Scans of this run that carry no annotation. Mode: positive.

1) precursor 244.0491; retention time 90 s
<pre>
[226.117, 109]
[216.038, 134]
[213.999, 30]
[207.776, 29]
[191.193, 24]
[188.111, 95]
[187.048, 27]
[181.174, 29]
[180.124, 55]
[170.203, 26]
[168.971, 32]
[163.044, 58]
[161.954, 24]
[160.000, 250]
[157.892, 53]
[142.074, 23]
[141.067, 46]
[134.961, 24]
[131.998, 56]
[129.940, 29]
[129.020, 33]
[123.022, 29]
[114.044, 26]
[111.904, 50]
[111.100, 53]
[107.048, 23]
[99.028, 22]
[95.094, 31]
[84.931, 91]
[83.099, 1000]
[72.969, 287]
[70.989, 42]
[68.987, 22]
[58.071, 31]
[56.943, 24]
[54.950, 938]
</pre>

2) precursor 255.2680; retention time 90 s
<pre>
[237.037, 826]
[227.273, 105]
[219.243, 116]
[213.086, 119]
[209.037, 219]
[198.906, 170]
[195.228, 148]
[191.035, 103]
[184.858, 132]
[163.008, 111]
[148.888, 117]
[145.986, 130]
[144.973, 248]
[142.053, 439]
[139.047, 234]
[137.027, 230]
[135.018, 384]
[131.066, 117]
[127.019, 119]
[123.057, 264]
[121.103, 338]
[120.026, 107]
[113.914, 138]
[110.995, 192]
[107.068, 254]
[98.955, 358]
[97.097, 365]
[95.074, 589]
[93.040, 174]
[85.106, 212]
[83.120, 490]
[80.960, 255]
[69.075, 589]
[66.893, 108]
[56.895, 1000]
[54.943, 378]
</pre>

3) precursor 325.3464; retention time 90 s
<pre>
[307.166, 599]
[289.118, 150]
[283.163, 150]
[279.160, 177]
[238.083, 185]
[232.987, 114]
[223.048, 222]
[201.186, 128]
[184.866, 160]
[169.109, 229]
[160.993, 149]
[146.871, 176]
[145.083, 159]
[136.836, 191]
[135.104, 158]
[133.041, 135]
[131.132, 121]
[124.979, 214]
[123.143, 277]
[121.072, 243]
[114.943, 146]
[113.866, 197]
[110.980, 243]
[108.994, 176]
[97.018, 307]
[91.059, 247]
[86.015, 260]
[85.120, 603]
[83.039, 416]
[80.998, 162]
[71.004, 410]
[68.990, 280]
[66.964, 131]
[58.989, 155]
[57.060, 1000]
[55.042, 177]
</pre>

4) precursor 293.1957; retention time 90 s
<pre>
[277.260, 247]
[276.114, 68]
[265.965, 105]
[261.189, 114]
[252.272, 117]
[238.182, 210]
[220.176, 137]
[217.177, 253]
[202.915, 295]
[175.027, 109]
[171.053, 904]
[163.876, 158]
[162.198, 133]
[160.992, 866]
[159.021, 71]
[157.010, 434]
[149.943, 195]
[149.080, 628]
[133.139, 160]
[126.083, 300]
[123.066, 132]
[121.138, 210]
[120.075, 162]
[115.040, 418]
[107.863, 67]
[102.983, 128]
[101.908, 292]
[101.074, 1000]
[96.967, 172]
[93.011, 142]
[86.074, 145]
[83.980, 78]
[72.952, 106]
[59.014, 283]
[56.902, 646]
[55.005, 80]
</pre>

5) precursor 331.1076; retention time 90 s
<pre>
[313.177, 55]
[271.142, 92]
[270.770, 45]
[258.994, 21]
[242.003, 21]
[238.105, 30]
[229.047, 123]
[223.970, 56]
[215.107, 40]
[210.915, 23]
[202.991, 51]
[177.077, 36]
[155.842, 21]
[150.928, 25]
[150.055, 43]
[148.978, 50]
[137.061, 22]
[132.956, 22]
[117.124, 29]
[108.945, 22]
[108.068, 397]
[101.008, 22]
[98.954, 1000]
[92.005, 35]
[91.065, 42]
[83.067, 56]
[80.925, 28]
[72.956, 34]
[54.902, 31]
</pre>

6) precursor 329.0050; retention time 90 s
<pre>
[304.735, 48]
[295.127, 83]
[277.267, 120]
[272.723, 41]
[271.904, 35]
[269.967, 84]
[266.928, 41]
[249.143, 57]
[243.276, 35]
[241.058, 242]
[239.226, 64]
[238.908, 67]
[234.229, 39]
[231.126, 37]
[229.911, 35]
[226.935, 40]
[225.156, 42]
[222.990, 204]
[222.036, 52]
[221.025, 131]
[210.957, 75]
[203.013, 49]
[201.003, 96]
[193.100, 44]
[183.114, 37]
[149.004, 545]
[126.964, 51]
[100.047, 85]
[98.985, 378]
[96.097, 36]
[94.977, 97]
[91.012, 1000]
[81.043, 93]
[73.046, 40]
[66.973, 43]
[56.971, 108]
</pre>

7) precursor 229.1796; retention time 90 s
<pre>
[210.971, 28]
[200.997, 37]
[187.088, 20]
[169.061, 21]
[154.864, 23]
[150.945, 123]
[145.004, 46]
[142.123, 38]
[141.163, 25]
[129.082, 27]
[123.143, 29]
[115.059, 182]
[114.098, 273]
[111.012, 37]
[108.035, 400]
[105.068, 57]
[101.123, 35]
[100.050, 1000]
[97.059, 34]
[94.997, 53]
[93.081, 22]
[88.013, 92]
[84.929, 41]
[84.039, 22]
[81.007, 27]
[72.952, 67]
[69.980, 27]
[69.054, 300]
[66.937, 32]
[56.972, 20]
[55.022, 98]
</pre>

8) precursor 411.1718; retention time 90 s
<pre>
[393.264, 139]
[369.104, 693]
[367.127, 93]
[364.793, 113]
[362.988, 185]
[347.268, 78]
[346.939, 109]
[342.795, 66]
[327.258, 1000]
[326.759, 97]
[325.280, 143]
[322.782, 168]
[296.153, 110]
[273.044, 703]
[271.927, 325]
[267.729, 69]
[265.219, 83]
[263.069, 85]
[241.002, 81]
[235.296, 65]
[233.942, 69]
[233.157, 65]
[231.074, 584]
[229.026, 144]
[225.172, 112]
[220.866, 86]
[206.024, 80]
[199.222, 214]
[194.206, 97]
[184.092, 74]
[178.919, 87]
[171.144, 91]
[168.790, 72]
[123.127, 92]
[84.991, 71]
[71.890, 71]
</pre>

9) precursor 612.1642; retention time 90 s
<pre>
[579.082, 35]
[576.267, 31]
[509.229, 39]
[416.837, 87]
[414.158, 40]
[402.716, 58]
[374.762, 50]
[374.300, 55]
[373.147, 43]
[372.792, 32]
[357.153, 1000]
[356.675, 34]
[356.078, 420]
[355.054, 687]
[346.894, 54]
[300.873, 89]
[300.148, 72]
[298.986, 245]
[296.838, 64]
[287.088, 70]
[286.725, 39]
[285.768, 96]
[285.090, 157]
[283.248, 32]
[282.812, 36]
[280.979, 89]
[241.030, 87]
[239.876, 54]
[238.936, 72]
[222.904, 173]
[222.112, 96]
[221.024, 38]
[193.145, 38]
[148.981, 130]
[91.069, 50]
[73.046, 176]
</pre>

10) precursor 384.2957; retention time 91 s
<pre>
[365.832, 75]
[356.168, 95]
[349.183, 152]
[348.188, 85]
[327.870, 87]
[324.036, 95]
[321.359, 108]
[269.968, 128]
[262.911, 284]
[253.977, 120]
[246.112, 91]
[242.939, 224]
[230.079, 73]
[223.064, 72]
[218.873, 69]
[215.974, 90]
[212.080, 87]
[208.025, 76]
[201.991, 79]
[194.910, 111]
[176.009, 82]
[169.987, 69]
[163.910, 113]
[142.067, 111]
[139.979, 71]
[126.860, 96]
[117.035, 274]
[112.130, 77]
[111.015, 322]
[99.980, 117]
[88.071, 179]
[82.987, 82]
[70.926, 115]
[69.071, 126]
[58.922, 1000]
[57.046, 444]
</pre>

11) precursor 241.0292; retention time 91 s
<pre>
[217.048, 150]
[215.010, 186]
[202.234, 150]
[201.837, 125]
[201.162, 210]
[198.045, 162]
[197.147, 243]
[187.012, 144]
[183.191, 172]
[172.974, 304]
[171.092, 195]
[161.013, 246]
[158.916, 141]
[148.953, 295]
[145.127, 224]
[142.074, 127]
[141.013, 236]
[135.089, 151]
[124.903, 158]
[123.068, 223]
[120.938, 120]
[119.132, 200]
[112.965, 554]
[108.994, 165]
[107.100, 156]
[105.011, 141]
[101.942, 303]
[99.005, 198]
[95.097, 249]
[86.011, 232]
[85.079, 286]
[81.044, 244]
[71.058, 214]
[68.951, 187]
[56.913, 256]
[54.937, 1000]
</pre>

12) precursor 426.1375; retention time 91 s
<pre>
[203.106, 1000]
[185.123, 270]
[167.141, 24]
[157.071, 21]
[149.075, 29]
[139.128, 276]
[121.114, 117]
[97.088, 34]
[81.099, 28]
[71.012, 138]
[56.932, 84]
</pre>

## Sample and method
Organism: Homo sapiens
MS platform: Orbitrap Eclipse
Preparation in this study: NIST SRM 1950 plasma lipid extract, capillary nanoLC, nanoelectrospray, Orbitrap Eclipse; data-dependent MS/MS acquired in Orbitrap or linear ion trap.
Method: MS/MS in quadrupole linear ion trap
Material: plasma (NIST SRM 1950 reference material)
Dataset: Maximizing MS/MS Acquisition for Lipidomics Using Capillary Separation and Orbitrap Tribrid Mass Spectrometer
